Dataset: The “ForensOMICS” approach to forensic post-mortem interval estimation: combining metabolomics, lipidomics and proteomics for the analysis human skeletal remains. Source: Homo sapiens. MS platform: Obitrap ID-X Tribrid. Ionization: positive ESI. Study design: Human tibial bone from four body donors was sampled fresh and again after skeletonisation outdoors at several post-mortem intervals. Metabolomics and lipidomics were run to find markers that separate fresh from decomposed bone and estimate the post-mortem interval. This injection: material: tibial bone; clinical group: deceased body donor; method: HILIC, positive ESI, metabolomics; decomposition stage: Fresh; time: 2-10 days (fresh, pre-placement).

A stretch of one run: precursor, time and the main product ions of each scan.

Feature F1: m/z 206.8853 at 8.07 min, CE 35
173.4579, 152; 147.3811, 92; 147.3708, 87; 147.3623, 142; 147.3522, 107; 147.3419, 85; 132.2682, 88; 122.9239, 999; 102.3335, 78; 70.4374, 79

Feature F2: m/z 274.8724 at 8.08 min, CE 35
191.6846, 74; 173.4589, 197; 172.5590, 77; 163.5227, 66; 153.7808, 65; 134.7258, 73; 130.2762, 67; 122.9239, 999; 74.9642, 66; 60.6945, 67

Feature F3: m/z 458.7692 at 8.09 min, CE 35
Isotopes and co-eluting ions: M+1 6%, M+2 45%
290.8456, 47; 206.8850, 476; 122.9239, 999

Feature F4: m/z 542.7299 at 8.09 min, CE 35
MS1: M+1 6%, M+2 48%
290.8459, 395; 206.8848, 679; 122.9238, 999

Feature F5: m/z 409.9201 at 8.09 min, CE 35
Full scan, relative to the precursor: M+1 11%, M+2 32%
345.6504, 21; 241.9969, 999; 70.0646, 114

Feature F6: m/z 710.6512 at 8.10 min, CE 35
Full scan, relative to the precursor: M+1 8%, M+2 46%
458.7709, 71; 374.8109, 63; 323.7867, 50; 290.8484, 999; 262.1862, 35; 206.8865, 870; 195.1893, 38; 132.9104, 39; 122.9248, 992

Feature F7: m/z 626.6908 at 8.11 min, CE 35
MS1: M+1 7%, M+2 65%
559.4682, 24; 522.2897, 23; 454.6804, 26; 290.8460, 744; 206.8849, 675; 172.9993, 25; 144.0930, 21; 122.9239, 999; 89.0593, 33

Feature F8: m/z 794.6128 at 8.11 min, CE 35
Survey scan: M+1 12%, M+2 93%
721.0514, 63; 458.7688, 165; 374.8076, 102; 340.7895, 43; 290.8462, 999; 239.0106, 35; 206.8851, 955; 183.0343, 39; 166.1243, 37; 122.9239, 637

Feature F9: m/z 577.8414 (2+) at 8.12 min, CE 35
1021.7902, 23; 961.0338, 23; 566.3557, 24; 419.4814, 23; 409.9200, 120; 325.9586, 100; 241.9971, 999; 173.4667, 51; 173.4575, 141; 122.9240, 36

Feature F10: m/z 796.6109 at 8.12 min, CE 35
681.6420, 87; 520.1729, 99; 460.7672, 268; 358.8889, 85; 292.8444, 650; 290.8459, 999; 208.8832, 462; 206.8849, 896; 124.9220, 225; 122.9238, 842

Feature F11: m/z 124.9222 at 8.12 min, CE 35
108.1043, 897; 96.9974, 847; 70.6384, 826; 69.2453, 830; 52.6248, 999

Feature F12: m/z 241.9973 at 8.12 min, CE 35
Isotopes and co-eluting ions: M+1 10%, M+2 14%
241.9970, 999; 236.7638, 50; 161.9386, 50; 65.9398, 45

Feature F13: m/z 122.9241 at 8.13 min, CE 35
96.0312, 825; 90.9963, 999; 80.0490, 983; 75.9858, 895; 65.8864, 956; 65.0555, 823

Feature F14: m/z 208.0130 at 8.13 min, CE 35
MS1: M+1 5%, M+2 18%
179.0383, 971; 75.9513, 860; 70.0677, 999; 67.9031, 800; 59.0729, 872

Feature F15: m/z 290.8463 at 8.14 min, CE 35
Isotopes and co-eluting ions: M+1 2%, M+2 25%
206.8851, 24; 122.9240, 999

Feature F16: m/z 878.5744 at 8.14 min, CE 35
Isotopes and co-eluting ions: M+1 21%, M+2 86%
458.7693, 281; 436.1866, 66; 416.3895, 70; 374.8054, 92; 290.8462, 999; 261.1566, 61; 206.8852, 814; 122.9239, 666

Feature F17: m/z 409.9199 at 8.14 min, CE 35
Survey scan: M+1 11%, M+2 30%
333.8779, 31; 296.1233, 47; 241.9970, 999; 74.9852, 26; 70.0648, 73

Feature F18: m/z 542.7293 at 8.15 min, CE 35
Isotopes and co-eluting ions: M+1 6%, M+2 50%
290.8463, 453; 206.8851, 742; 122.9239, 999

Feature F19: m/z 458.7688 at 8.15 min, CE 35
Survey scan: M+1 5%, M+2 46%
316.7163, 25; 290.8460, 84; 250.7184, 21; 229.7360, 24; 206.8851, 518; 154.9276, 21; 122.9239, 999; 120.9688, 21; 76.9449, 22; 68.0900, 21

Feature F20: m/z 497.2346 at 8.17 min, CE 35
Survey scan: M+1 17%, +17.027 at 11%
497.2345, 999; 387.9210, 51; 306.2711, 49; 124.8494, 47; 101.8646, 47

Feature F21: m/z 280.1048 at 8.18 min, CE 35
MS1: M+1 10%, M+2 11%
280.1082, 525; 272.1208, 322; 222.1498, 358; 220.0596, 999; 219.0573, 454; 192.8560, 352; 162.8924, 371; 112.8954, 390; 106.0844, 358; 59.9619, 345

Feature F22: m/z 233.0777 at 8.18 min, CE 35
215.0542, 746; 207.2524, 835; 198.1946, 999; 175.7935, 784; 91.9860, 857; 72.9259, 837; 57.0407, 763

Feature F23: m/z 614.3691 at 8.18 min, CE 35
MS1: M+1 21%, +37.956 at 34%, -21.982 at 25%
614.3672, 999; 518.0151, 255; 424.6569, 252; 417.3260, 301; 308.0148, 208; 208.8844, 230; 174.2252, 219; 89.0592, 237

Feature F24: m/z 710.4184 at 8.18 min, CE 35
710.4240, 999; 520.2307, 95; 313.7967, 94; 312.2299, 95; 290.8482, 348; 206.8862, 183; 133.0860, 97; 131.1579, 93; 122.9247, 357; 89.0598, 135

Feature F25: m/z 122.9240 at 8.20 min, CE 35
115.3875, 920; 111.3435, 867; 102.6530, 958; 79.7251, 862; 68.5370, 999; 56.0904, 982; 53.4430, 860

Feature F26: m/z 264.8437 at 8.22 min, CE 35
233.5707, 160; 198.3941, 159; 173.4649, 877; 173.4554, 512; 158.3385, 170; 117.3443, 184; 113.3325, 161; 112.8951, 999; 93.2443, 168; 70.7919, 167

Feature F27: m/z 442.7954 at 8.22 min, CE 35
400.4340, 332; 244.7530, 325; 215.1845, 313; 175.1314, 463; 155.0808, 409; 127.0857, 571; 117.0905, 999; 116.9885, 309; 86.0959, 476; 70.0648, 511

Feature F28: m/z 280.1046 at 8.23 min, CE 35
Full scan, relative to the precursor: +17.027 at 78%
220.0592, 999; 219.0557, 556; 81.0271, 332; 64.9847, 332

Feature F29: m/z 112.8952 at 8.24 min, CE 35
96.0803, 999; 70.0648, 933; 51.0168, 258

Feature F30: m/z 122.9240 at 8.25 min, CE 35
118.0824, 902; 81.0694, 944; 78.0230, 999
